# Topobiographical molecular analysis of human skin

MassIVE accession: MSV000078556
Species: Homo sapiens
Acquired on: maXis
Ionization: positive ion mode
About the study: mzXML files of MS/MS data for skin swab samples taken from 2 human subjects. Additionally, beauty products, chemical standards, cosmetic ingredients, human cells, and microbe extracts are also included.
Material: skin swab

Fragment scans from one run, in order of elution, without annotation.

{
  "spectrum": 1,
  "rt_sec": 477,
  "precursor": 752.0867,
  "mass_to_charge": [115.1117, 117.0912, 157.1198, 173.1542, 174.1573, 233.1715, 743.5652, 744.0538, 750.5688, 752.0774],
  "intensity": [47, 99, 47, 248, 58, 70, 57, 40, 53, 999]
}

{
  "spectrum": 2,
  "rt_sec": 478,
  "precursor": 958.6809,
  "mass_to_charge": [133.0882, 171.1444, 227.2007, 252.0430, 311.2938, 312.2997, 416.3200, 529.2778, 529.3439, 941.6486],
  "intensity": [68, 71, 68, 68, 999, 161, 71, 88, 74, 123]
}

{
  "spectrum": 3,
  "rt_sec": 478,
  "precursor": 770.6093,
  "mass_to_charge": [133.0843, 153.1621, 177.1116, 199.1344, 353.2156, 397.2385, 529.2781, 753.5764, 754.5741, 770.5993],
  "intensity": [60, 44, 180, 44, 52, 50, 52, 258, 92, 999]
}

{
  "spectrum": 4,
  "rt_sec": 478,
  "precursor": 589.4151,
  "mass_to_charge": [123.1215, 129.9848, 203.1495, 249.1569, 275.2081, 277.2209, 283.1760, 303.2395, 332.9022, 589.4081],
  "intensity": [71, 62, 74, 68, 65, 62, 65, 74, 68, 999]
}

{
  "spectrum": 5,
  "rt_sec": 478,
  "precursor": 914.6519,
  "mass_to_charge": [135.0887, 309.2725, 311.2929, 312.2985, 313.3040, 529.2857, 897.6002, 898.6031, 910.6464, 914.6454],
  "intensity": [66, 91, 999, 425, 69, 144, 130, 75, 132, 604]
}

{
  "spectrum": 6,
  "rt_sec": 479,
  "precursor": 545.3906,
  "mass_to_charge": [116.0874, 184.8992, 313.2641, 351.2417, 380.0063, 463.2624, 464.2748, 542.8965, 543.2418, 543.3754],
  "intensity": [472, 399, 563, 472, 436, 999, 672, 418, 835, 454]
}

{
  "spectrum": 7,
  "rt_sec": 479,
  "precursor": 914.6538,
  "mass_to_charge": [111.0427, 171.1355, 177.0896, 311.2947, 312.2997, 481.3699, 529.2726, 897.6154, 912.6111, 914.6407],
  "intensity": [170, 262, 100, 999, 274, 93, 212, 166, 100, 598]
}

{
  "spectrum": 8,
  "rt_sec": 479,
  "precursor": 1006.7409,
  "mass_to_charge": [140.0883, 228.2080, 311.2951, 312.2968, 427.3406, 509.2874, 529.2814, 989.7150, 990.7021, 1003.6728],
  "intensity": [85, 102, 999, 331, 167, 128, 147, 118, 85, 98]
}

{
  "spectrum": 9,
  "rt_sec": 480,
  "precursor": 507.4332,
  "mass_to_charge": [133.0872, 177.1120, 239.1496, 283.1755, 313.3091, 427.3389, 428.3416, 463.3968, 464.3996, 505.3522],
  "intensity": [274, 166, 116, 181, 187, 999, 399, 156, 131, 122]
}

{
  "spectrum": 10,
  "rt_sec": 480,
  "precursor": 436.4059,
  "mass_to_charge": [127.1480, 133.0868, 151.0959, 177.1129, 195.1227, 196.1265, 357.3317, 419.3714, 420.3770, 421.3758],
  "intensity": [44, 187, 56, 126, 372, 58, 46, 999, 212, 95]
}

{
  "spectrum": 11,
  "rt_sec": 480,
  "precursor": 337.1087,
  "mass_to_charge": [303.2394, 317.2741, 337.1040],
  "intensity": [45, 42, 999]
}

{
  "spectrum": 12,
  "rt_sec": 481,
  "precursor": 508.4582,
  "mass_to_charge": [133.0846, 177.1125, 283.1725, 313.3045, 427.3374, 428.3440, 429.3461, 463.4020, 464.3969, 508.4542],
  "intensity": [210, 250, 198, 182, 999, 468, 135, 341, 159, 820]
}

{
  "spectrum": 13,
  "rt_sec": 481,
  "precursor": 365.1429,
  "mass_to_charge": [118.0394, 149.0239, 164.0800, 209.1179, 213.1593, 241.1939, 243.0997, 305.9110, 350.3479],
  "intensity": [294, 999, 279, 382, 294, 294, 426, 279, 279]
}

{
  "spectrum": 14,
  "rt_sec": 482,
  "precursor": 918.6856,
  "mass_to_charge": [247.9344, 311.2948, 312.2993, 321.9307, 563.9624, 565.9637, 677.9744, 678.9683, 789.9885, 918.6751],
  "intensity": [129, 999, 205, 189, 136, 323, 412, 147, 626, 827]
}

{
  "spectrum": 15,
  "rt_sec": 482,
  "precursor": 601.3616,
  "mass_to_charge": [135.0445, 136.0485, 161.0956, 162.1004, 239.2313, 269.1195, 295.1705, 407.3189, 599.3973, 599.4507],
  "intensity": [999, 88, 369, 66, 58, 173, 144, 61, 85, 112]
}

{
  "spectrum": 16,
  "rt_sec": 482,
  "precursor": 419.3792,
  "mass_to_charge": [97.1040, 133.0868, 151.0983, 177.1124, 195.1229, 225.2585, 269.2829, 401.3465, 417.1837, 419.3732],
  "intensity": [108, 583, 291, 314, 999, 111, 84, 88, 120, 703]
}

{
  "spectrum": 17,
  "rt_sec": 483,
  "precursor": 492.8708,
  "mass_to_charge": [125.1002, 173.1553, 214.1538, 269.7201, 481.8737, 482.3740, 484.3463, 484.8506, 490.3864, 492.8652],
  "intensity": [298, 823, 348, 319, 798, 294, 479, 701, 432, 999]
}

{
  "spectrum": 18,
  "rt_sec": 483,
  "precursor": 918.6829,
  "mass_to_charge": [311.2953, 319.9338, 321.9284, 453.9511, 454.9310, 545.9608, 565.9674, 677.9762, 789.9931, 918.6708],
  "intensity": [739, 284, 586, 330, 266, 376, 562, 690, 999, 409]
}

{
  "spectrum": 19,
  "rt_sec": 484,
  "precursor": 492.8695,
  "mass_to_charge": [115.1125, 173.1530, 231.1946, 243.1752, 481.8733, 482.3741, 482.8746, 484.3494, 484.8510, 490.8839],
  "intensity": [525, 898, 450, 518, 946, 999, 373, 919, 741, 390]
}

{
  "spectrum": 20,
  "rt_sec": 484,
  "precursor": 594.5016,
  "mass_to_charge": [123.1171, 133.0868, 221.1371, 327.2049, 383.3512, 515.3942, 577.4694, 578.4720, 579.4696, 594.4962],
  "intensity": [92, 191, 119, 119, 119, 153, 747, 327, 136, 999]
}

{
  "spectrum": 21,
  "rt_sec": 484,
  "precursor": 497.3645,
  "mass_to_charge": [173.1505, 381.2816, 382.2814, 439.3181, 440.3209, 470.5355, 493.9571, 495.3397, 495.8420, 497.3603],
  "intensity": [81, 198, 78, 211, 81, 78, 78, 999, 604, 801]
}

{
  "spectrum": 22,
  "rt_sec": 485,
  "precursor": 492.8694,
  "mass_to_charge": [115.1118, 173.1540, 214.1541, 243.1756, 481.8714, 482.3704, 484.3485, 484.8505, 490.3829, 490.8858],
  "intensity": [333, 689, 217, 252, 623, 388, 999, 451, 362, 237]
}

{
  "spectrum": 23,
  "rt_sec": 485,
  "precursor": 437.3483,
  "mass_to_charge": [93.0717, 123.1215, 134.0899, 173.1355, 177.1133, 195.1184, 211.1121, 263.1723, 389.2763, 419.3697],
  "intensity": [392, 428, 410, 410, 517, 714, 517, 446, 624, 999]
}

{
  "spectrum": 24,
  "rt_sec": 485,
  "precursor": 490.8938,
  "mass_to_charge": [115.1119, 173.1539, 214.1539, 243.1763, 298.7383, 481.8714, 482.3722, 482.8761, 484.3494, 484.8522],
  "intensity": [200, 631, 341, 217, 171, 999, 675, 179, 784, 270]
}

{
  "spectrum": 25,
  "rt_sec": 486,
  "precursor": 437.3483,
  "mass_to_charge": [119.0871, 123.1170, 171.1135, 183.1363, 195.1214, 213.1301, 263.1804, 418.3300, 419.3700, 421.3716],
  "intensity": [885, 862, 794, 772, 704, 953, 749, 658, 999, 794]
}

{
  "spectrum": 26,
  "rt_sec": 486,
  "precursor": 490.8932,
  "mass_to_charge": [115.1123, 173.1537, 214.1550, 243.1750, 269.7193, 481.8713, 482.3737, 482.8762, 484.3495, 484.8498],
  "intensity": [252, 502, 369, 250, 279, 957, 638, 277, 999, 462]
}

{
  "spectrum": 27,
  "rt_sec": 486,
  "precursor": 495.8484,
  "mass_to_charge": [173.1539, 214.1549, 243.1749, 272.1936, 484.3464, 484.8500, 485.3477, 492.8604, 493.3627, 495.8411],
  "intensity": [199, 231, 324, 214, 549, 606, 248, 999, 877, 783]
}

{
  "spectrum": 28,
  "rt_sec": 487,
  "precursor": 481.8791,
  "mass_to_charge": [115.1123, 117.0913, 173.1534, 175.1321, 214.1524, 231.1953, 243.1772, 269.7209, 405.3183, 481.8726],
  "intensity": [833, 402, 999, 259, 236, 425, 434, 374, 275, 469]
}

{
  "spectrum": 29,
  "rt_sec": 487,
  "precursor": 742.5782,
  "mass_to_charge": [115.1132, 133.0837, 173.1524, 233.1744, 289.2361, 298.7407, 311.2938, 312.2966, 327.7594, 414.8270],
  "intensity": [156, 146, 340, 102, 98, 115, 999, 273, 136, 113]
}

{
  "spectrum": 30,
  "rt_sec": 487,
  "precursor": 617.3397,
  "mass_to_charge": [142.9371, 143.1045, 229.1488, 293.0679, 407.3626, 425.3257, 497.3735, 537.3651, 538.4682, 614.4072],
  "intensity": [449, 348, 362, 362, 362, 449, 999, 709, 782, 362]
}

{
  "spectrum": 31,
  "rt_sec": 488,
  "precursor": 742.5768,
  "mass_to_charge": [115.1110, 173.1532, 214.1503, 231.1951, 269.7213, 289.2354, 311.2947, 312.2966, 560.5084, 722.5549],
  "intensity": [206, 538, 229, 335, 271, 190, 999, 422, 226, 190]
}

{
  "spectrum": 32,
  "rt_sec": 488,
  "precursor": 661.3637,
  "mass_to_charge": [142.9425, 313.2675, 395.2438, 414.2494, 541.4082, 542.4152, 555.4048, 557.4070, 581.4052, 661.3569],
  "intensity": [113, 76, 76, 84, 211, 177, 73, 93, 113, 999]
}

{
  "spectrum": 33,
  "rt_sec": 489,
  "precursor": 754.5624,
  "mass_to_charge": [115.1126, 117.0917, 173.1548, 231.1935, 365.1370, 743.5541, 751.5751, 752.0730, 752.5723, 754.5527],
  "intensity": [97, 63, 229, 118, 54, 47, 867, 999, 645, 541]
}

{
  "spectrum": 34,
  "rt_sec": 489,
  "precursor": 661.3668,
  "mass_to_charge": [125.0937, 142.9386, 151.0363, 195.0622, 239.0856, 406.3005, 467.3727, 541.4062, 542.4078, 659.4727],
  "intensity": [295, 352, 323, 438, 342, 247, 333, 999, 438, 419]
}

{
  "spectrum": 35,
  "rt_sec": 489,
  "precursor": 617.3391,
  "mass_to_charge": [165.0570, 239.0817, 356.7744, 492.3546, 497.3789, 513.3729, 537.4326, 538.4724, 574.9061, 617.3307],
  "intensity": [65, 62, 60, 67, 112, 80, 92, 87, 65, 999]
}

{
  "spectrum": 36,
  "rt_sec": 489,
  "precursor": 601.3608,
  "mass_to_charge": [135.0434, 136.0461, 189.0558, 190.0572, 295.0938, 321.1480, 443.2350, 471.2169, 472.2178, 473.2195],
  "intensity": [363, 143, 999, 140, 245, 238, 129, 500, 280, 129]
}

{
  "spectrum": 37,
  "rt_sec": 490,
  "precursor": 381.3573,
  "mass_to_charge": [91.0535, 105.0689, 121.1004, 133.1009, 146.1050, 147.1172, 159.1193, 241.2014, 275.2737, 381.3531],
  "intensity": [76, 67, 82, 139, 111, 132, 220, 101, 84, 999]
}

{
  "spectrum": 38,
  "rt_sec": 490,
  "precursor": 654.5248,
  "mass_to_charge": [277.2238, 311.2941, 316.2165, 337.1045, 515.3964, 576.4006, 637.4856, 638.4927, 639.4947, 654.5150],
  "intensity": [68, 999, 75, 65, 75, 73, 166, 101, 81, 552]
}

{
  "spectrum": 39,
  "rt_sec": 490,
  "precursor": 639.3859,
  "mass_to_charge": [311.2994, 339.2000, 515.3798, 554.4606, 555.4628, 556.4623, 559.4208, 560.4227, 594.4207, 600.8963],
  "intensity": [90, 72, 95, 121, 75, 95, 999, 399, 81, 81]
}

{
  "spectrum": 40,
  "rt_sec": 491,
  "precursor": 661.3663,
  "mass_to_charge": [133.0842, 142.9374, 193.0459, 239.0931, 541.4080, 542.4140, 582.4929, 651.4685, 659.4821, 661.3565],
  "intensity": [31, 49, 30, 29, 120, 53, 33, 40, 75, 999]
}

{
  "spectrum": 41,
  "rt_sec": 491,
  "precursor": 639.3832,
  "mass_to_charge": [155.0972, 243.1773, 311.2967, 347.1773, 554.4666, 555.4690, 556.4686, 559.4191, 560.4199, 603.4868],
  "intensity": [60, 60, 60, 60, 60, 105, 58, 999, 350, 60]
}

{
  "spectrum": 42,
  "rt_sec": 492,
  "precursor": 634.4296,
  "mass_to_charge": [141.1133, 190.1235, 239.1451, 299.3056, 327.1955, 537.4351, 538.4397, 554.4612, 555.4658, 559.4165],
  "intensity": [500, 101, 94, 98, 117, 597, 191, 999, 472, 605]
}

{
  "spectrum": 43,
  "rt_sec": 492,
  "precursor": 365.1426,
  "mass_to_charge": [121.0281, 170.1073, 243.0969, 319.7581, 335.2679],
  "intensity": [833, 957, 999, 791, 874]
}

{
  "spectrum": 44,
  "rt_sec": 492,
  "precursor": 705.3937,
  "mass_to_charge": [142.9394, 239.0862, 283.1130, 365.1336, 585.4330, 586.4398, 604.4483, 626.5145, 703.4839, 705.3832],
  "intensity": [30, 26, 26, 24, 180, 84, 29, 25, 24, 999]
}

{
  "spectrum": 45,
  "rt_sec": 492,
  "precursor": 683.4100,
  "mass_to_charge": [413.2212, 559.4176, 560.4208, 598.4913, 599.4955, 600.4951, 601.4967, 603.4456, 604.4493, 605.4437],
  "intensity": [38, 135, 49, 60, 58, 103, 40, 999, 393, 114]
}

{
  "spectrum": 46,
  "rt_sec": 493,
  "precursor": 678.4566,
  "mass_to_charge": [133.0849, 337.1081, 365.1364, 581.4639, 582.4758, 598.4905, 599.4926, 600.4938, 603.4459, 675.4528],
  "intensity": [62, 80, 85, 233, 73, 999, 277, 59, 354, 57]
}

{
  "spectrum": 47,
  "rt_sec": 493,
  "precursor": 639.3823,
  "mass_to_charge": [207.1332, 295.2300, 559.4193, 560.4211, 561.4281, 628.9731, 629.9492, 630.4559, 631.4268, 637.4644],
  "intensity": [59, 53, 999, 314, 91, 53, 72, 47, 52, 113]
}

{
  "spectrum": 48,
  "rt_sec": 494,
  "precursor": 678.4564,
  "mass_to_charge": [107.0889, 337.1037, 365.1374, 581.4637, 582.4560, 582.4892, 598.4891, 599.4919, 600.4914, 603.4467],
  "intensity": [50, 64, 79, 119, 72, 58, 999, 316, 117, 352]
}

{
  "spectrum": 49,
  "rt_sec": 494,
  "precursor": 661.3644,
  "mass_to_charge": [142.9390, 182.9525, 239.0871, 371.2384, 541.4050, 542.4094, 543.4147, 581.4670, 607.3951, 661.3572],
  "intensity": [142, 51, 74, 86, 236, 94, 57, 105, 64, 999]
}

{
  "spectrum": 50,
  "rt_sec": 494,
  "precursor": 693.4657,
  "mass_to_charge": [141.1114, 227.1272, 323.2228, 339.9252, 398.2336, 416.2283, 485.3747, 654.4651, 689.4557, 691.4391],
  "intensity": [557, 581, 534, 534, 999, 882, 929, 534, 557, 929]
}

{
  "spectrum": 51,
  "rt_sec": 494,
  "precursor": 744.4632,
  "mass_to_charge": [173.1542, 227.1989, 231.1953, 233.1735, 269.7187, 347.2804, 629.4564, 647.4694, 648.4726, 649.4719],
  "intensity": [90, 76, 53, 46, 51, 41, 104, 999, 452, 102]
}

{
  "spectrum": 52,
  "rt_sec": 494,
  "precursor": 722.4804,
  "mass_to_charge": [105.0312, 227.2003, 586.3835, 625.4796, 626.5190, 627.5262, 642.5160, 643.5189, 644.5225, 647.4701],
  "intensity": [100, 140, 69, 197, 233, 84, 999, 493, 110, 189]
}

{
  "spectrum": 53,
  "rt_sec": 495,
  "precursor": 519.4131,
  "mass_to_charge": [115.1124, 173.1544, 175.1342, 233.1714, 272.1949, 510.8907, 511.3918, 511.8992, 513.3717, 513.8694],
  "intensity": [191, 222, 93, 99, 87, 999, 599, 167, 378, 200]
}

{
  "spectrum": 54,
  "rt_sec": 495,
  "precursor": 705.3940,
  "mass_to_charge": [137.1050, 195.0603, 239.0867, 272.2344, 309.1246, 365.1328, 541.4071, 585.4325, 586.4332, 705.3835],
  "intensity": [43, 49, 87, 43, 110, 55, 43, 317, 123, 999]
}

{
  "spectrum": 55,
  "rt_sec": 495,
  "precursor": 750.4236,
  "mass_to_charge": [115.1123, 117.0931, 173.1537, 214.1547, 231.1932, 233.1754, 298.7408, 347.2803, 629.4608, 630.4642],
  "intensity": [363, 225, 789, 225, 291, 267, 345, 213, 999, 285]
}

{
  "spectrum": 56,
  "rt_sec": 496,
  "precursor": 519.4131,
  "mass_to_charge": [115.1128, 173.1540, 231.1974, 233.1747, 510.8913, 511.3929, 511.8914, 513.3679, 513.8716, 519.4067],
  "intensity": [120, 403, 194, 108, 999, 555, 294, 291, 197, 652]
}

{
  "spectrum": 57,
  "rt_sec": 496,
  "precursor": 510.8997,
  "mass_to_charge": [115.1121, 173.1546, 214.1559, 231.1948, 233.1747, 243.1692, 269.7207, 272.1954, 298.7431, 508.3979],
  "intensity": [317, 817, 202, 557, 301, 202, 391, 224, 355, 999]
}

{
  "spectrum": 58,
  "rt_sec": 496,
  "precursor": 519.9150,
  "mass_to_charge": [115.1123, 173.1545, 231.1960, 269.7197, 510.8916, 511.3938, 511.8940, 513.3698, 513.8677, 519.9073],
  "intensity": [116, 246, 141, 128, 999, 432, 213, 365, 198, 333]
}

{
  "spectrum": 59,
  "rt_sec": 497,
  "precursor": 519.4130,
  "mass_to_charge": [115.1123, 173.1544, 269.7198, 298.7409, 510.8933, 511.3955, 511.8967, 513.3713, 513.8727, 519.4072],
  "intensity": [208, 429, 227, 148, 999, 623, 211, 440, 180, 755]
}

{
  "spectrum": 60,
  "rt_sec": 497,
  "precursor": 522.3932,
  "mass_to_charge": [115.1118, 173.1543, 510.8910, 511.3951, 511.8954, 513.3699, 513.8704, 519.4060, 519.9070, 522.3854],
  "intensity": [243, 517, 957, 699, 288, 781, 458, 434, 639, 999]
}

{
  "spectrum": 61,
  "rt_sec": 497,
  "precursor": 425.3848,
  "mass_to_charge": [119.0872, 191.1803, 205.1968, 219.2130, 271.2428, 329.2857, 407.3689, 408.3723, 423.3275, 423.3642],
  "intensity": [714, 630, 928, 714, 975, 654, 928, 999, 666, 916]
}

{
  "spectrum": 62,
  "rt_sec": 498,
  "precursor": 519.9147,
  "mass_to_charge": [115.1120, 173.1539, 231.1949, 269.7195, 510.8927, 511.3950, 511.8951, 513.3695, 513.8719, 519.9072],
  "intensity": [311, 554, 223, 212, 999, 682, 221, 566, 255, 625]
}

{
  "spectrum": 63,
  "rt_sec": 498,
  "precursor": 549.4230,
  "mass_to_charge": [133.0876, 215.1268, 216.1335, 227.1320, 341.3011, 342.3079, 521.3538, 540.9012, 541.4012, 549.4156],
  "intensity": [183, 123, 139, 167, 139, 143, 147, 243, 147, 999]
}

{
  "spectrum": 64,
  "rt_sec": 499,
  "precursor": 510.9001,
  "mass_to_charge": [115.1114, 117.0915, 173.1539, 231.1949, 233.1758, 243.1755, 269.7183, 270.2195, 298.7386, 299.2404],
  "intensity": [414, 390, 999, 404, 336, 311, 502, 225, 288, 249]
}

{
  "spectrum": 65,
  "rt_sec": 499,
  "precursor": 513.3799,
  "mass_to_charge": [115.1124, 117.0905, 173.1548, 174.1557, 175.1327, 177.0905, 214.1561, 231.1947, 233.1756, 289.2378],
  "intensity": [501, 383, 999, 176, 725, 213, 224, 576, 261, 180]
}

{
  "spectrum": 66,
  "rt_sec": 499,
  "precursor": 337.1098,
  "mass_to_charge": [159.1140, 226.0894, 315.0541, 335.1803],
  "intensity": [908, 999, 908, 999]
}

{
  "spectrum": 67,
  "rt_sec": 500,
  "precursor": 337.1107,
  "mass_to_charge": [121.1025, 141.1185, 149.1291, 151.0949, 189.1351, 192.9492, 265.2534, 284.1885, 335.1753, 335.2142],
  "intensity": [832, 874, 999, 832, 874, 874, 915, 832, 874, 874]
}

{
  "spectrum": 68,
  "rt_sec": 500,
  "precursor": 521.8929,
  "mass_to_charge": [173.1537, 231.1961, 269.7184, 510.8931, 511.3933, 511.8936, 513.3691, 513.8718, 519.4039, 519.9089],
  "intensity": [573, 297, 328, 999, 602, 268, 654, 480, 686, 381]
}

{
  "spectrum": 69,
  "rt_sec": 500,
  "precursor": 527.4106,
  "mass_to_charge": [109.1001, 133.0915, 229.1444, 518.8828, 519.3928, 521.3679, 521.8703, 524.3610, 524.8617, 525.3655],
  "intensity": [136, 158, 208, 616, 405, 261, 168, 716, 999, 422]
}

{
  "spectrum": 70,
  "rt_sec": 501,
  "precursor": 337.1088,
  "mass_to_charge": [201.8764, 205.1921, 217.1898, 337.1044],
  "intensity": [54, 49, 51, 999]
}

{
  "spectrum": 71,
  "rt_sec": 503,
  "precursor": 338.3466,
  "mass_to_charge": [97.1024, 105.0741, 142.1203, 149.1319, 212.2008, 226.2173, 240.2313, 282.2760, 303.3029, 321.3138],
  "intensity": [169, 162, 305, 175, 221, 253, 162, 214, 506, 999]
}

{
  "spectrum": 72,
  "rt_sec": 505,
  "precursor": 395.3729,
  "mass_to_charge": [105.0687, 133.1016, 145.1001, 147.1174, 149.0264, 159.1179, 255.2088, 275.2684, 393.2960, 395.3670],
  "intensity": [193, 128, 326, 160, 114, 161, 165, 97, 477, 999]
}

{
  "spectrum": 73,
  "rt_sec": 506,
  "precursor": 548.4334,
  "mass_to_charge": [115.1118, 173.1530, 233.1705, 327.7671, 539.9119, 540.4156, 540.9183, 542.3877, 542.8867, 548.4268],
  "intensity": [166, 267, 171, 141, 871, 762, 361, 158, 192, 999]
}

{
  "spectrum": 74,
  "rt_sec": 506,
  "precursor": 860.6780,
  "mass_to_charge": [115.1073, 139.1511, 234.1813, 261.2441, 317.2106, 355.2550, 459.6708, 844.6323, 857.5123, 860.6656],
  "intensity": [74, 64, 66, 59, 59, 66, 61, 77, 61, 999]
}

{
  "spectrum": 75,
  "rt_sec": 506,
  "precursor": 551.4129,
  "mass_to_charge": [173.1516, 539.9144, 540.4155, 540.9186, 542.3891, 542.8944, 548.4250, 548.9283, 549.4311, 551.4070],
  "intensity": [220, 428, 481, 277, 504, 402, 764, 700, 353, 999]
}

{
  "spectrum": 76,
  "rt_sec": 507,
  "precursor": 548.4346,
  "mass_to_charge": [173.1539, 231.1966, 233.1755, 298.7407, 539.9149, 540.4149, 540.9158, 542.3895, 542.8912, 548.4267],
  "intensity": [255, 147, 117, 103, 718, 633, 159, 143, 130, 999]
}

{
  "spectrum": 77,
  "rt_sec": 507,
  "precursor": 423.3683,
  "mass_to_charge": [107.0864, 109.1017, 121.1014, 135.1168, 217.1963, 219.1732, 327.2684, 328.2676, 339.2686, 423.3622],
  "intensity": [247, 261, 342, 238, 250, 284, 548, 293, 293, 999]
}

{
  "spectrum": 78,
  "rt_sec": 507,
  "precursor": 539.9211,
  "mass_to_charge": [115.1128, 117.0907, 173.1539, 214.1555, 231.1939, 233.1749, 243.1774, 269.7190, 289.2396, 298.7437],
  "intensity": [657, 408, 999, 392, 635, 486, 381, 768, 441, 381]
}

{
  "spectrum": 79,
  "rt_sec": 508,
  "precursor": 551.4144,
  "mass_to_charge": [173.1540, 539.9138, 540.4149, 540.9164, 542.3898, 542.8923, 548.4257, 548.9287, 549.4310, 551.4072],
  "intensity": [285, 445, 451, 243, 359, 213, 500, 617, 370, 999]
}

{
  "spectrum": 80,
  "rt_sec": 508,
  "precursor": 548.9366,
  "mass_to_charge": [115.1123, 117.0911, 173.1542, 269.7184, 539.9136, 540.4156, 540.9154, 542.3897, 542.8915, 548.9290],
  "intensity": [175, 151, 349, 146, 999, 485, 225, 286, 165, 883]
}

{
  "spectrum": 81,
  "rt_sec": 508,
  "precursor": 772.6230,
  "mass_to_charge": [133.0881, 135.1002, 201.1510, 221.1389, 298.7349, 381.1176, 755.5828, 756.5970, 757.6531, 772.6163],
  "intensity": [127, 55, 53, 90, 53, 53, 172, 76, 64, 999]
}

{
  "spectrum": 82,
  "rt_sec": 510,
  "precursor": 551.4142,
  "mass_to_charge": [173.1539, 539.9113, 540.4140, 540.9169, 542.3905, 542.8913, 548.4266, 548.9278, 549.4303, 551.4059],
  "intensity": [305, 330, 396, 188, 272, 146, 425, 534, 216, 999]
}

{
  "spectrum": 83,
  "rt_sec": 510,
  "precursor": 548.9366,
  "mass_to_charge": [115.1119, 117.0908, 173.1544, 231.1950, 243.1773, 539.9131, 540.4150, 540.9150, 542.3909, 542.8913],
  "intensity": [172, 147, 353, 166, 118, 999, 692, 268, 261, 202]
}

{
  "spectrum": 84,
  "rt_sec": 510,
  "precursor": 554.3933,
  "mass_to_charge": [173.1539, 214.1553, 243.1739, 542.8909, 543.3931, 550.9032, 551.4052, 551.9055, 552.4080, 554.3850],
  "intensity": [108, 123, 121, 305, 131, 515, 999, 590, 190, 321]
}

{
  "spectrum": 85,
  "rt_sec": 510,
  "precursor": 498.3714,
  "mass_to_charge": [165.0883, 175.1107, 249.1434, 250.1494, 297.2146, 355.2570, 356.2556, 367.2747, 414.2735, 495.3406],
  "intensity": [369, 272, 315, 413, 304, 999, 282, 272, 424, 315]
}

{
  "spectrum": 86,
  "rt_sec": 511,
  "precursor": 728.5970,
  "mass_to_charge": [175.1308, 189.1160, 337.1013, 385.3645, 653.3914, 711.5661, 712.5587, 713.5687, 726.5990, 728.5876],
  "intensity": [65, 65, 267, 75, 80, 140, 166, 83, 67, 999]
}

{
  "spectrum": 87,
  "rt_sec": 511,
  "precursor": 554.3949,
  "mass_to_charge": [173.1557, 214.1553, 272.1977, 542.3900, 542.8949, 543.3929, 550.9037, 551.4061, 551.9070, 552.4100],
  "intensity": [137, 131, 119, 165, 203, 192, 609, 999, 664, 199]
}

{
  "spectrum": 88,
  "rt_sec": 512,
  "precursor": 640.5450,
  "mass_to_charge": [133.0879, 135.0967, 177.1106, 182.0877, 221.1371, 365.1341, 371.2299, 623.5096, 624.5140, 625.5137],
  "intensity": [496, 248, 376, 203, 361, 255, 278, 999, 623, 263]
}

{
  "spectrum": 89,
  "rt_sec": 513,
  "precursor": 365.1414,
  "mass_to_charge": [101.9973, 128.9737, 145.0270, 163.0733, 187.0658, 320.2882, 323.1839, 335.2244, 355.1279, 363.3235],
  "intensity": [441, 465, 418, 488, 488, 534, 441, 999, 488, 511]
}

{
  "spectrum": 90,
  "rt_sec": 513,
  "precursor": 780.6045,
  "mass_to_charge": [115.1123, 117.0918, 173.1554, 175.1321, 269.7149, 291.2126, 722.6714, 777.5563, 778.6304, 780.5962],
  "intensity": [191, 221, 112, 112, 79, 76, 79, 97, 82, 999]
}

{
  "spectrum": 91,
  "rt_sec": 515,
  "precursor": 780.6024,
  "mass_to_charge": [115.1104, 117.0918, 173.1534, 175.1351, 231.1933, 337.1049, 561.4016, 772.0891, 778.6375, 780.5925],
  "intensity": [103, 103, 190, 60, 56, 166, 56, 71, 63, 999]
}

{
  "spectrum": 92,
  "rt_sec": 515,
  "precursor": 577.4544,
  "mass_to_charge": [173.1579, 175.1279, 231.1982, 233.1734, 243.1743, 568.9414, 569.9377, 571.3170, 575.4187, 577.4476],
  "intensity": [112, 132, 166, 135, 159, 230, 149, 105, 125, 999]
}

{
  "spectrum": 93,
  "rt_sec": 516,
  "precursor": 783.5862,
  "mass_to_charge": [115.1132, 117.0919, 173.1537, 231.1961, 365.1394, 772.0624, 772.5770, 780.5922, 781.0955, 781.5980],
  "intensity": [141, 150, 169, 66, 71, 85, 79, 875, 999, 486]
}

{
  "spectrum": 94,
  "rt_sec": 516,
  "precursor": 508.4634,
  "mass_to_charge": [133.0854, 177.1124, 239.1509, 240.1513, 341.3422, 385.3668, 491.4306, 492.4332, 493.4347, 508.4597],
  "intensity": [138, 82, 209, 52, 67, 46, 999, 279, 77, 113]
}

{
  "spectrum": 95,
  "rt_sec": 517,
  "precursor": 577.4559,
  "mass_to_charge": [115.1120, 173.1561, 214.1564, 231.2009, 327.7653, 568.9336, 569.4368, 569.9446, 571.4087, 571.9119],
  "intensity": [306, 409, 181, 170, 170, 999, 616, 188, 321, 203]
}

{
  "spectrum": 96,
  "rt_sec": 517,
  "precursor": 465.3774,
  "mass_to_charge": [113.1365, 151.1171, 173.1356, 195.0346, 195.1267, 243.2302, 257.2461, 447.4094, 448.4160, 463.3458],
  "intensity": [452, 476, 476, 523, 809, 523, 500, 904, 761, 999]
}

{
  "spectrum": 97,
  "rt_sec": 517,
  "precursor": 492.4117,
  "mass_to_charge": [109.1008, 125.0964, 127.1129, 133.0904, 169.1215, 191.1446, 209.1548, 210.1554, 227.1631, 469.3582],
  "intensity": [150, 128, 209, 140, 125, 162, 999, 187, 502, 144]
}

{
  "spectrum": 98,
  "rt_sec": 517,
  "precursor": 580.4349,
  "mass_to_charge": [173.1551, 568.9370, 569.4346, 569.9398, 571.4109, 571.9153, 577.4473, 577.9496, 578.4506, 580.4272],
  "intensity": [222, 337, 311, 269, 330, 212, 797, 999, 571, 893]
}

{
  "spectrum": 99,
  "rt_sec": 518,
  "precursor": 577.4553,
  "mass_to_charge": [117.0909, 173.1541, 233.1716, 269.7201, 568.9350, 569.4365, 569.9407, 571.4097, 571.9169, 577.4483],
  "intensity": [80, 191, 64, 117, 398, 319, 75, 84, 71, 999]
}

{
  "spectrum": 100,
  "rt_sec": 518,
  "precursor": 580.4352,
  "mass_to_charge": [173.1529, 568.9326, 569.4368, 569.9379, 571.4133, 571.9121, 577.4445, 577.9497, 578.4512, 580.4267],
  "intensity": [231, 385, 382, 222, 198, 134, 597, 871, 447, 999]
}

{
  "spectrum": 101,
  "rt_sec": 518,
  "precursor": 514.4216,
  "mass_to_charge": [115.0540, 121.1026, 128.0586, 175.1347, 177.0921, 178.1283, 341.2941, 411.3213, 415.1810, 514.4158],
  "intensity": [140, 147, 140, 140, 496, 140, 161, 147, 161, 999]
}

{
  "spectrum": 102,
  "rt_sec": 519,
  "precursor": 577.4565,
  "mass_to_charge": [115.1122, 117.0910, 173.1533, 231.1958, 269.7196, 568.9340, 569.4356, 569.9351, 571.4124, 571.9116],
  "intensity": [195, 171, 457, 125, 141, 999, 812, 325, 248, 172]
}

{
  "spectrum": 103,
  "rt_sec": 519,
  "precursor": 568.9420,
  "mass_to_charge": [115.1117, 117.0920, 173.1548, 231.1963, 233.1763, 269.7203, 270.2201, 289.2383, 298.7443, 347.2775],
  "intensity": [301, 272, 999, 546, 306, 391, 174, 194, 296, 187]
}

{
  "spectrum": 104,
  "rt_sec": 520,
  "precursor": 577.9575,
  "mass_to_charge": [115.1122, 117.0919, 173.1541, 269.7191, 568.9338, 569.4355, 569.9365, 571.4130, 571.9141, 577.9495],
  "intensity": [108, 81, 205, 90, 542, 352, 135, 154, 84, 999]
}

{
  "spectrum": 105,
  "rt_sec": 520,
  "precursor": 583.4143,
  "mass_to_charge": [173.1548, 243.1753, 272.1956, 571.4095, 571.9118, 579.9249, 580.4266, 580.9284, 581.4305, 583.4059],
  "intensity": [109, 118, 87, 123, 181, 719, 999, 541, 252, 417]
}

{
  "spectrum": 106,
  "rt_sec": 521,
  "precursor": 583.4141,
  "mass_to_charge": [173.1529, 214.1558, 571.4136, 571.9120, 572.4163, 579.9261, 580.4266, 580.9293, 581.4329, 583.4059],
  "intensity": [102, 119, 100, 127, 82, 465, 999, 537, 198, 375]
}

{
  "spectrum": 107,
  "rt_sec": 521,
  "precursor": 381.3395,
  "mass_to_charge": [107.9672, 117.0716, 122.1044, 250.0930, 252.8737, 363.3042, 379.1620],
  "intensity": [884, 922, 768, 768, 768, 768, 999]
}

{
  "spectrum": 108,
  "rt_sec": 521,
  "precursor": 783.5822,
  "mass_to_charge": [115.1116, 117.0911, 173.1546, 231.1952, 233.1735, 772.5801, 780.5947, 781.0959, 781.5961, 783.5733],
  "intensity": [77, 89, 184, 71, 90, 49, 578, 999, 487, 582]
}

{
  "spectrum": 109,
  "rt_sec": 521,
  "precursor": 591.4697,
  "mass_to_charge": [123.1171, 173.1517, 571.4319, 583.9564, 587.9106, 588.4094, 588.9167, 589.3956, 589.4316, 591.4649],
  "intensity": [90, 131, 108, 117, 158, 142, 234, 122, 152, 999]
}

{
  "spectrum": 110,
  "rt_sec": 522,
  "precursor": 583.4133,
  "mass_to_charge": [173.1536, 214.1559, 272.1944, 571.4134, 571.9149, 579.9254, 580.4274, 580.9288, 581.4287, 583.4054],
  "intensity": [146, 181, 100, 91, 118, 666, 999, 575, 172, 451]
}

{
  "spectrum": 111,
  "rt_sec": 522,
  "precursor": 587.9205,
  "mass_to_charge": [115.1130, 280.1857, 295.2266, 365.2829, 579.3867, 579.8973, 583.4314, 583.9728, 584.9066, 587.9120],
  "intensity": [153, 145, 323, 153, 145, 174, 162, 166, 179, 999]
}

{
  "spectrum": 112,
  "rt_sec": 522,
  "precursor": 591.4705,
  "mass_to_charge": [117.0931, 173.1523, 231.1929, 579.9023, 582.9567, 587.9158, 588.4119, 588.9072, 589.4282, 591.4634],
  "intensity": [153, 207, 153, 182, 153, 236, 514, 240, 153, 999]
}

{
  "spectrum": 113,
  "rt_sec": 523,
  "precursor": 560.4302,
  "mass_to_charge": [115.1127, 117.0913, 173.1538, 174.1578, 175.1333, 231.1966, 233.1752, 291.2166, 349.2578, 407.2987],
  "intensity": [399, 581, 999, 139, 539, 239, 519, 298, 215, 158]
}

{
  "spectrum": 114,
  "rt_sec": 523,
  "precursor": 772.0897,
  "mass_to_charge": [115.1126, 173.1530, 174.1616, 175.1340, 231.1941, 307.7500, 328.2667, 356.7791, 414.8297, 772.0800],
  "intensity": [215, 658, 161, 172, 239, 176, 165, 145, 141, 999]
}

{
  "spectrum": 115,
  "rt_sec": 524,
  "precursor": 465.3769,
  "mass_to_charge": [109.1002, 167.0347, 282.7827, 315.2943, 321.3599, 357.8829, 382.3229, 426.3712, 463.3570, 465.3700],
  "intensity": [58, 66, 66, 58, 69, 61, 58, 61, 367, 999]
}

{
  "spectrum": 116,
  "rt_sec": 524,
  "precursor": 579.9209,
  "mass_to_charge": [115.1117, 173.1538, 568.9343, 569.4359, 569.9371, 571.4098, 571.9136, 577.4484, 577.9497, 579.9254],
  "intensity": [107, 207, 306, 273, 103, 132, 109, 607, 517, 999]
}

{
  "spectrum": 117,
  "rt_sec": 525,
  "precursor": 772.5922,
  "mass_to_charge": [115.1169, 117.0918, 173.1526, 231.1949, 233.1753, 289.2357, 327.7575, 330.2398, 385.8045, 772.5826],
  "intensity": [202, 139, 330, 352, 158, 186, 123, 115, 125, 999]
}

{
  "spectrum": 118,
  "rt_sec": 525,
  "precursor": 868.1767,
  "mass_to_charge": [117.0906, 173.1535, 175.1317, 231.1994, 233.1771, 234.1936, 269.2514, 289.2397, 298.7455, 786.5809],
  "intensity": [635, 999, 417, 344, 265, 172, 179, 218, 179, 179]
}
